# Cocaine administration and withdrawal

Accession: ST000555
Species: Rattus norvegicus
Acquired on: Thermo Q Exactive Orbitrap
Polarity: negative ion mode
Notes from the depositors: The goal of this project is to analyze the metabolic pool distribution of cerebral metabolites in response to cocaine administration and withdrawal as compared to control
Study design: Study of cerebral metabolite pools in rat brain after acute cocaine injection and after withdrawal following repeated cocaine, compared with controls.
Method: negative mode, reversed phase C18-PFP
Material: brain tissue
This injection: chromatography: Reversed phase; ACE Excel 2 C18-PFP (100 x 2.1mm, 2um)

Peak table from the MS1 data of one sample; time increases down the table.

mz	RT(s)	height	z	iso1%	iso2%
207.1	212	9.1e3	-	-	-
679.6	212	6.2e3	-	-	-
619.1	212	3.8e4	1	5	-
708.6	212	1.5e4	-	-	-
872.6	212	1.4e4	1	78	-
654.6	212	6.7e3	-	-	-
447.2	212	5.9e3	1	44	-
922.2	213	7.5e3	1	40	-
431.3	213	6.3e3	-	-	-
377.1	213	5.7e3	1	38	-
900.6	213	8.2e3	1	68	-
719.2	213	6.2e3	-	-	-
586.7	213	6.1e3	-	-	-
996.2	213	6.0e3	-	-	-
344.2	213	5.7e3	-	-	-
903.0	214	1.1e4	-	-	-
375.1	214	7.8e3	1	33	-
944.2	215	6.6e3	-	-	-
279.2	215	6.3e3	-	-	-
611.2	215	5.9e3	-	-	-
677.2	215	5.6e3	-	-	-
747.8	215	2.9e4	-	-	-
748.6	215	2.9e4	-	-	-
598.3	215	2.7e4	-	-	-
997.6	215	1.9e4	1	53	-
372.3	215	5.7e3	-	-	-
487.4	216	2.2e4	1	31	-
527.1	216	2.0e4	1	35	14
755.5	216	9.7e3	-	-	-
526.5	216	5.9e3	-	-	-
639.0	216	2.4e4	-	-	-
473.4	216	9.1e3	-	-	-
489.4	216	8.7e3	1	32	-
880.3	217	7.0e3	1	28	-
457.2	217	2.2e4	1	21	-
865.2	218	1.1e4	1	30	-
996.9	218	6.8e3	-	-	-
982.2	218	6.6e3	-	-	-
777.4	218	6.3e3	1	51	-
742.3	218	2.0e4	-	-	-
825.6	218	6.9e3	-	-	-
794.8	219	3.7e4	1	36	-
816.4	219	1.2e4	-	-	-
742.9	219	6.9e3	-	-	-
983.9	219	6.5e3	1	52	-
568.6	219	1.6e4	-	-	-
758.3	219	1.5e4	1	49	-
618.5	219	6.6e3	-	-	-
243.2	219	6.1e3	-	-	-
410.3	220	2.3e4	1	32	11
981.3	220	1.2e4	-	-	-
271.1	220	1.1e4	-	-	-
950.8	220	5.9e3	-	-	-
936.2	220	5.8e3	-	-	-
826.3	220	9.7e3	-	-	-
953.5	220	6.0e3	1	40	-
221.2	220	5.8e3	-	-	-
195.1	220	5.6e3	-	-	-
903.5	221	2.1e4	1	52	-
899.2	221	1.1e4	-	-	-
428.3	221	8.9e3	-	-	-
653.9	221	8.8e3	-	-	-
944.4	221	5.9e3	-	-	-
405.2	221	1.5e4	-	-	-
408.3	221	1.1e4	-	-	-
898.5	221	1.1e4	-	-	-
986.2	221	1.0e4	1	40	-
143.1	222	1.6e4	-	-	-
944.7	222	1.3e4	-	-	-
938.1	222	1.2e4	1	56	-
728.8	222	1.0e4	1	18	-
927.0	222	8.7e3	1	46	-
669.2	222	7.8e3	-	-	-
197.1	222	7.8e3	-	-	-
934.2	222	2.1e4	-	-	-
945.3	222	8.6e3	-	-	-
929.1	222	5.9e3	-	-	-
694.4	223	2.9e4	1	7	-
926.1	223	1.8e4	-	-	-
581.2	223	1.4e4	-	-	-
970.0	223	1.3e4	-	-	-
993.7	223	1.2e4	-	-	-
358.2	223	7.8e3	1	32	-
727.4	223	6.2e3	-	-	-
777.7	224	3.1e4	1	8	-
745.4	224	1.7e4	-	-	-
994.4	224	9.5e3	-	-	-
846.5	224	6.7e3	1	38	-
879.2	224	1.6e4	1	42	20
621.9	224	1.0e4	-	-	-
463.3	224	5.6e3	-	-	-
806.2	225	1.6e4	-	-	-
916.1	225	6.7e3	1	51	-
589.3	225	6.3e3	1	35	-
905.2	225	2.4e4	1	43	13
241.2	225	1.4e4	-	-	-
948.5	225	7.3e3	-	-	-
364.2	225	6.9e3	-	-	-
755.2	226	1.3e4	1	29	-
601.0	226	1.1e4	-	-	-
